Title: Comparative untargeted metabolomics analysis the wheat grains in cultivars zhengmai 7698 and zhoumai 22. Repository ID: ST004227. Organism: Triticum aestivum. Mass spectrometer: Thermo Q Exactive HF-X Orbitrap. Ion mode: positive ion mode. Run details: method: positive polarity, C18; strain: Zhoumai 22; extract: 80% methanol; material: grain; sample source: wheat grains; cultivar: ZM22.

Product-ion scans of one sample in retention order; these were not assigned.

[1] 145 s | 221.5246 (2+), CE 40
**Tall (20-100%)** 58.066 104.107 158.060 175.087
**Medium (5-20%)** 55.935 72.938 90.948 130.065 132.045 148.076 157.076 160.076 175.976 216.317

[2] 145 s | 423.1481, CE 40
**Tall (20-100%)** 423.147
**Medium (5-20%)** 192.034 208.884 259.036 300.971
**Short (0-5%)** 76.942 185.781

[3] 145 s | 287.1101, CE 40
**Tall (20-100%)** 55.935 287.108
**Medium (5-20%)** 69.034 70.066 72.081 72.938 81.034 84.045 85.029 109.028 144.958 254.909 273.889 283.860

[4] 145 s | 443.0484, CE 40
**Tall (20-100%)** 191.039 272.065 277.000 362.097
**Medium (5-20%)** 182.034 198.969 200.045 219.945 219.970 234.990 263.059 300.952 307.011 397.042

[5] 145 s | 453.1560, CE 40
**Tall (20-100%)** 453.158
**Medium (5-20%)** 217.244 217.271 300.965
**Short (0-5%)** 76.918 137.942 154.858 435.815 444.209

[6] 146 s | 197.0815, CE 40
**Tall (20-100%)** 55.935 87.044 95.049 105.033 105.935 109.065 137.060 149.961 150.964 151.039 157.018 168.925 179.070 197.080

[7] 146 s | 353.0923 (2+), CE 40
**Tall (20-100%)** 182.033 191.038 216.421 272.065 272.566 300.970 353.091
**Medium (5-20%)** 85.029 97.029 127.039 158.997 170.996 261.029 263.060

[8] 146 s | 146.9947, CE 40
**Tall (20-100%)** 53.940 90.948 91.055 103.940 109.988 119.049 139.167

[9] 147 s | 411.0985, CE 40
**Tall (20-100%)** 143.019 185.030 245.050 300.952
**Medium (5-20%)** 101.009 144.957 155.019 161.029 167.019 246.052 264.874 275.063 305.071 365.091

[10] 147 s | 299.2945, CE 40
**Tall (20-100%)** 55.935 57.071 69.070 70.066 84.045 124.076 140.068 183.912 299.295
**Medium (5-20%)** 81.034 85.102 201.923 208.884 272.851

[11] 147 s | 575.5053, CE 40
**Tall (20-100%)** 57.070 67.055 81.070 95.086 300.962 575.504
**Medium (5-20%)** 82.923 121.947

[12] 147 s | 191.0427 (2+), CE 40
**Tall (20-100%)** 90.948 105.935 114.984 130.979 144.958 145.966 148.076 148.990 149.961 158.974 162.969 163.977 176.985 177.956

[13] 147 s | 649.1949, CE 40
**Tall (20-100%)** 300.955 649.192
**Medium (5-20%)** 74.023 365.104

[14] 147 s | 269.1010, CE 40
**Tall (20-100%)** 136.062 137.066

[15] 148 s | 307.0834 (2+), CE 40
**Tall (20-100%)** 84.045 130.050 179.048 231.043 355.074
**Medium (5-20%)** 76.022 76.040 131.045 162.022 177.033 185.038 235.022 243.043 275.568

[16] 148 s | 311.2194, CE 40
**Tall (20-100%)** 311.219
**Medium (5-20%)** 55.935 183.913 220.866 278.875 297.944 300.957
**Short (0-5%)** 133.057 177.937 208.884

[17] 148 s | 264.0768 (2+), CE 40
**Tall (20-100%)** 122.071 144.048 213.839
**Medium (5-20%)** 55.935 62.425 72.938 85.029 90.948 127.039 183.051 191.972 208.884 245.051 300.948

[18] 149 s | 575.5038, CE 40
**Tall (20-100%)** 67.055 81.070 95.086 300.964 575.508
**Medium (5-20%)** 73.015 107.144 213.229 297.274 301.021 347.201

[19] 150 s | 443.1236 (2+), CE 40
**Tall (20-100%)** 191.040 215.137 272.065 276.999 300.965 362.096
**Medium (5-20%)** 123.511 174.969 182.035 186.969 198.970 234.992 307.011 773.428

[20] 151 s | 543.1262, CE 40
**Tall (20-100%)** 217.819 543.132
**Medium (5-20%)** 62.994 183.800 300.956 381.079

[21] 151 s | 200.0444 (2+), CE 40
**Tall (20-100%)** 140.047 141.050 156.074 183.912 201.923
**Medium (5-20%)** 55.935 96.053 124.048 158.017 158.975 159.012 160.014 164.107 182.118

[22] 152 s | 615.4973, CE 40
**Tall (20-100%)** 216.754 216.781 615.491
**Medium (5-20%)** 118.834 119.997 122.969 127.096 163.859 300.985 458.339 610.010

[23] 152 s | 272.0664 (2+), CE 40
**Tall (20-100%)** 73.029 98.976 176.023 182.034 191.039 200.044 213.821 263.059 272.065
**Medium (5-20%)** 85.029 97.029 146.023 158.996 170.997

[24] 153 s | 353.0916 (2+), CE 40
**Tall (20-100%)** 85.029 182.034 191.039 208.884 215.152 221.553 263.061 272.064 300.973 353.092
**Medium (5-20%)** 98.976 170.997 215.185 226.894

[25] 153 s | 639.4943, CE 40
**Tall (20-100%)** 70.910 72.066 105.087 151.048 219.756 262.928 305.815 337.073 337.366 552.571 580.797 639.494

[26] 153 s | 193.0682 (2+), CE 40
**Tall (20-100%)** 84.960 90.948 118.943 132.979 136.062 136.953 150.990 164.986 170.065 174.991 175.977 178.957
**Medium (5-20%)** 74.953 146.967

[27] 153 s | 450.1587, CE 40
**Tall (20-100%)** 450.158
**Medium (5-20%)** 238.936 300.952 406.231

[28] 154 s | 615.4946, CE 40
**Tall (20-100%)** 300.971 615.493
**Medium (5-20%)** 425.938 428.390

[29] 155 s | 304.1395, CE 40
**Tall (20-100%)** 304.139
**Medium (5-20%)** 55.935 71.050 72.938 86.097 98.061 127.039 152.071 188.092 218.868 258.133 275.993 300.951 300.982

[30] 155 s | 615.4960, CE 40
**Tall (20-100%)** 216.020 615.495
**Medium (5-20%)** 103.855 131.102 248.204 300.975 365.739 431.496 603.020

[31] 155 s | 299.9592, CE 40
**Tall (20-100%)** 55.935 57.071 70.066 142.087 167.118 183.913 195.158 203.940 213.124 239.937 241.120 258.903 281.950 285.859

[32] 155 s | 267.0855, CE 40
**Tall (20-100%)** 136.062

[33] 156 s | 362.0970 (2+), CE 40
**Tall (20-100%)** 85.029 127.039 216.811 281.072 300.975
**Medium (5-20%)** 62.372 62.375 97.029 125.961 144.405 170.998 200.045 272.064 500.618

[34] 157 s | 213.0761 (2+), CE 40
**Tall (20-100%)** 55.935 70.066 130.982 154.062 181.050 183.913 201.923 203.938 213.075
**Medium (5-20%)** 109.065 168.925 172.992 186.936 217.674

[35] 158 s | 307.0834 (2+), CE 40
**Tall (20-100%)** 76.022 84.045 130.050 179.049 231.044 355.074
**Medium (5-20%)** 76.040 131.045 162.021 177.033 217.330 235.021 243.044 275.567

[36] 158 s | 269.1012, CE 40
**Tall (20-100%)** 136.062 137.066

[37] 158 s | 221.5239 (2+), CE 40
**Tall (20-100%)** 58.066 104.107 158.060 175.087
**Medium (5-20%)** 55.935 72.938 90.948 130.065 132.045 148.076 160.075 174.992 175.977 214.450

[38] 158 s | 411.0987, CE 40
**Tall (20-100%)** 155.018 185.030 245.051 300.952
**Medium (5-20%)** 143.019 161.028 208.883

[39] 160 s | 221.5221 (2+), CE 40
**Tall (20-100%)** 58.066 104.107 158.060 175.087
**Medium (5-20%)** 55.935 72.938 90.948 130.065 132.044 148.076 160.075 161.961 174.991 175.977

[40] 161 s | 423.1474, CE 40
**Tall (20-100%)** 216.901 423.147
**Medium (5-20%)** 216.926 300.966
**Short (0-5%)** 56.952 208.883 280.813 364.795

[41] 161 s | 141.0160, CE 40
**Tall (20-100%)** 50.584 60.821 70.519 80.946 87.391 102.393 116.966 130.982

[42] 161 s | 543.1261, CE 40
**Tall (20-100%)** 543.132
**Medium (5-20%)** 59.053 67.055 151.944 206.157 300.958 381.078 397.388

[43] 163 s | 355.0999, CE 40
**Tall (20-100%)** 217.202 355.105
**Medium (5-20%)** 73.047 81.070 300.946 300.978 303.872 311.752

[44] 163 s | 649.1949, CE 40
**Tall (20-100%)** 50.686 51.774 93.602 221.535 221.557 300.956 469.829 649.194

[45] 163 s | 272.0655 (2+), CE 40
**Tall (20-100%)** 73.029 98.976 158.013 158.997 170.997 176.023 182.034 191.039 200.045 201.008 219.319 243.990 263.060 272.065

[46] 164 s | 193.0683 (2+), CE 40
**Tall (20-100%)** 84.960 90.948 118.943 132.979 136.062 136.953 150.990 156.981 164.986 170.066 174.992 175.977 178.957 216.831

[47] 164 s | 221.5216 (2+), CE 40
**Tall (20-100%)** 58.066 104.107 158.060 175.087
**Medium (5-20%)** 55.935 72.938 90.948 130.065 132.045 148.076 157.076 174.991 175.977 217.184

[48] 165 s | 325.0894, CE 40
**Tall (20-100%)** 325.090
**Medium (5-20%)** 55.935 85.029 97.028 174.115 233.058 300.943 300.979
**Short (0-5%)** 51.915 69.033 219.869

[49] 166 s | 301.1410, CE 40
**Tall (20-100%)** 301.139
**Medium (5-20%)** 55.935 90.948 131.951 153.018 214.987 258.054 286.046

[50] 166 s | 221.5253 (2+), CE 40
**Tall (20-100%)** 58.066 104.107 158.060 175.087
**Medium (5-20%)** 55.935 72.938 90.948 130.065 132.045 148.075 157.076 174.991 175.977 213.522

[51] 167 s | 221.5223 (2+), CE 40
**Tall (20-100%)** 58.066 104.107 158.060 175.087
**Medium (5-20%)** 55.935 72.938 90.948 130.065 132.044 157.076 160.075 174.992 175.977 217.083

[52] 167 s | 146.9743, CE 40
**Tall (20-100%)** 91.054 119.049
**Medium (5-20%)** 60.975 65.955 82.950 90.948 103.940

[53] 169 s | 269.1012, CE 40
**Tall (20-100%)** 136.062 137.066
**Medium (5-20%)** 110.072

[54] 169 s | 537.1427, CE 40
**Tall (20-100%)** 216.085 216.112 282.279 300.943 537.143
**Medium (5-20%)** 141.091 281.293 282.157 347.095 363.334

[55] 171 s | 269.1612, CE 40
**Tall (20-100%)** 136.062 137.066
**Medium (5-20%)** 110.071

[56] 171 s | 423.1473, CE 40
**Tall (20-100%)** 423.147
**Medium (5-20%)** 215.854 215.881
**Short (0-5%)** 51.018 118.019 261.095 274.002 300.950

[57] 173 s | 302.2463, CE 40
**Tall (20-100%)** 216.187 302.248
**Medium (5-20%)** 55.935 72.938 164.108 216.161 220.170
**Short (0-5%)** 55.055 67.060 152.085 162.879 263.903

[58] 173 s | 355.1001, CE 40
**Tall (20-100%)** 214.203 214.229 300.980 355.105
**Medium (5-20%)** 73.047 91.058

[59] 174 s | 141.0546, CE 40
**Tall (20-100%)** 62.376 70.879 86.488 130.982 138.524 139.261

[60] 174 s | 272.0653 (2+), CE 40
**Tall (20-100%)** 97.029 182.034 191.039 200.044 203.884 219.210 272.065
**Medium (5-20%)** 73.029 85.029 98.976 170.997 216.892 230.907 263.059

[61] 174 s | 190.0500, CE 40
**Tall (20-100%)** 55.935 71.930 72.938 90.948 102.948 105.935 123.945 130.979 145.966 149.961 163.976 175.976 190.051
**Medium (5-20%)** 148.990

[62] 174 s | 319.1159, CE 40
**Tall (20-100%)** 86.097 157.046 213.811 213.837 218.868 221.019 275.125 300.955
**Medium (5-20%)** 72.937 114.054 179.046 208.883 217.049 219.063

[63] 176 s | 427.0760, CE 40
**Tall (20-100%)** 98.975 201.007 213.950 261.029 321.048 427.074
**Medium (5-20%)** 110.975 143.001 170.997 182.998 219.018 243.016 279.037 300.949

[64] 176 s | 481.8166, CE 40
**Tall (20-100%)** 140.069 215.842 215.868 300.961 481.818
**Medium (5-20%)** 55.935 192.125 194.078 213.202 336.373 407.815

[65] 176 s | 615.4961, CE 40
**Tall (20-100%)** 218.439 615.495
**Medium (5-20%)** 62.342 196.161 267.439 528.674

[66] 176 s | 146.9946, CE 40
**Tall (20-100%)** 91.055 119.049
**Medium (5-20%)** 62.357

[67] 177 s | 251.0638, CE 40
**Tall (20-100%)** 136.062
**Medium (5-20%)** 135.017 162.077 162.954 192.063 208.884 219.749 222.975 251.064
**Short (0-5%)** 88.076 190.873 206.981 237.909

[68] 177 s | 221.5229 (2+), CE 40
**Tall (20-100%)** 58.066 104.107 130.065 158.060 175.087
**Medium (5-20%)** 132.045 148.076 157.076 160.075 176.090 216.820
**Short (0-5%)** 90.948 175.977

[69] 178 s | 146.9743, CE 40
**Tall (20-100%)** 59.895 89.872 91.055 93.019 103.939 119.049

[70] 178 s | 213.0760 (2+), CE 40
**Tall (20-100%)** 55.935 70.066 154.063 181.050 183.912 201.923 216.762
**Medium (5-20%)** 139.039 168.975 171.014 172.993 203.939 213.075 231.935

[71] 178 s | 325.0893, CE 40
**Tall (20-100%)** 325.089
**Medium (5-20%)** 62.061 85.029 127.040 145.050 149.146 172.038 182.866 210.877 235.938 251.072 300.945 300.981 310.897

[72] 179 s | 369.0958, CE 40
**Tall (20-100%)** 215.144 215.170 300.974 369.101
**Medium (5-20%)** 122.023 139.818 194.977 221.018 262.049 300.938 334.732

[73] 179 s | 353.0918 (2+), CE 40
**Tall (20-100%)** 73.029 182.034 191.040 200.045 215.109 215.147 215.187 219.019 221.544 221.566 272.066 300.963 353.091 443.327

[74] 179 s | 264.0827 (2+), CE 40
**Tall (20-100%)** 122.071 144.048 208.884 216.707 216.734
**Medium (5-20%)** 72.938 127.039 155.019 183.050 191.971 219.875 245.050 245.895 300.955

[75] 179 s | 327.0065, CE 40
**Tall (20-100%)** 52.080 86.097 234.755 300.949

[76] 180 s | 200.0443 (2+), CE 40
**Tall (20-100%)** 140.047 141.050 156.074 183.912 201.923
**Medium (5-20%)** 55.935 96.053 98.975 124.048 158.017 158.975 159.013 160.013 219.933

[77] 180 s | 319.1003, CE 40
**Tall (20-100%)** 221.020 319.099
**Medium (5-20%)** 86.096 157.047 188.020 216.805 217.047 219.062 275.126
**Short (0-5%)** 133.002 142.016 158.010 160.026 223.058

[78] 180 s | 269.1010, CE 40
**Tall (20-100%)** 136.062 137.066
**Short (0-5%)** 110.071

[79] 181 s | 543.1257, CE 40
**Tall (20-100%)** 219.177 543.131
**Medium (5-20%)** 86.879 99.133 189.950 212.073 269.143 300.959 381.078 439.080 517.324

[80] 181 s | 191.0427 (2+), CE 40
**Tall (20-100%)** 72.938 90.948 105.935 114.984 130.979 144.958 145.967 148.076 148.990 149.961 158.974 163.977 176.984 177.956

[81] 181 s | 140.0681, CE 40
**Tall (20-100%)** 80.945 116.967 125.023 130.982

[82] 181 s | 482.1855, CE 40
**Tall (20-100%)** 140.068 214.157
**Medium (5-20%)** 88.023 138.950 202.868 205.213 300.945 300.985

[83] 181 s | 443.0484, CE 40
**Tall (20-100%)** 217.147 272.066 277.002 300.953
**Medium (5-20%)** 67.964 85.029 87.988 191.039 198.970 308.767 347.125

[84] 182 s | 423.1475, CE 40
**Tall (20-100%)** 423.147
**Medium (5-20%)** 219.933
**Short (0-5%)** 131.913 219.959 235.941 261.094 300.956 362.380 385.155

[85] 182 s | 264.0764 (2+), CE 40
**Tall (20-100%)** 122.071 144.048 213.346 213.372 300.950
**Medium (5-20%)** 55.935 62.448 72.938 127.039 183.051 191.882 208.884 226.894 245.051

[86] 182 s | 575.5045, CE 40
**Tall (20-100%)** 57.071 67.055 81.070 95.086 300.955 575.502
**Medium (5-20%)** 213.243 302.119 560.725

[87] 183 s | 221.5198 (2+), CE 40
**Tall (20-100%)** 58.066 104.107
**Medium (5-20%)** 148.076 158.060 160.075 175.087

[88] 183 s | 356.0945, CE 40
**Tall (20-100%)** 215.908 356.096
**Medium (5-20%)** 122.163 211.978 215.887 300.972

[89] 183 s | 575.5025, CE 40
**Tall (20-100%)** 57.071 81.070 95.086 575.502
**Medium (5-20%)** 67.055 213.271 300.920 470.577

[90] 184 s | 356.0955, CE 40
**Tall (20-100%)** 300.943 300.988 356.095
**Medium (5-20%)** 57.071 74.034 84.960 220.749

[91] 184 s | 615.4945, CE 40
**Tall (20-100%)** 615.493
**Medium (5-20%)** 52.017 106.944 172.158 210.232 300.952 502.202 514.386
